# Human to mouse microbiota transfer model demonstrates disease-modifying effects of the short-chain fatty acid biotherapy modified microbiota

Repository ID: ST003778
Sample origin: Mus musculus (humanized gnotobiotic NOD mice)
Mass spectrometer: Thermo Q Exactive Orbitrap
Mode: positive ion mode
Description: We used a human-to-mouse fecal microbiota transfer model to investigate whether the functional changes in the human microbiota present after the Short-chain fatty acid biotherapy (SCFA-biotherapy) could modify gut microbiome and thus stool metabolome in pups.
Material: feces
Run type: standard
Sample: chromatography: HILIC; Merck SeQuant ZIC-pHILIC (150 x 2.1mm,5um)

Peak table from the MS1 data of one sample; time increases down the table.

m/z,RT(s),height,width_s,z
493.8120,795,1.1e5,17,-
228.1232,795,1.1e5,33,-
296.0519,795,1.0e5,23,-
482.8203,795,1.0e5,30,-
166.0605,795,8.9e4,9,-
166.0720,795,1.8e5,11,-
122.5473,795,1.7e5,5,-
302.5654,795,1.1e5,39,-
193.1344,795,1.0e5,8,-
121.0399,795,9.5e4,27,-
307.2134,796,9.7e4,20,-
648.8154,797,1.8e5,15,-
614.8074,797,1.3e5,10,-
187.1449,797,1.1e5,17,-
636.7865,797,9.7e4,12,-
474.8056,797,8.7e4,17,-
169.0500,798,2.9e5,10,-
222.0978,798,9.4e4,15,-
173.1289,798,8.9e4,14,-
424.8647,799,2.1e5,18,-
671.8330,799,1.6e5,8,-
360.1817,800,1.1e5,25,-
227.0532,800,9.9e4,10,-
340.1918,801,2.1e5,31,-
212.1353,801,2.1e5,22,-
168.0996,801,1.3e5,112,-
340.3395,801,1.3e5,8,-
205.0710,802,1.3e5,17,-
497.3382,803,3.1e5,67,-
88.0756,803,1.9e5,6,-
816.7807,803,1.5e5,25,-
252.1590,803,9.0e4,24,-
261.1214,804,1.1e5,18,-
163.1333,804,8.8e4,15,-
166.1013,806,1.7e5,10,-
122.5474,806,1.2e5,11,-
129.1025,806,1.1e5,48,-
227.1993,806,1.1e5,6,-
111.0556,807,9.1e4,16,-
546.7954,808,3.0e5,97,-
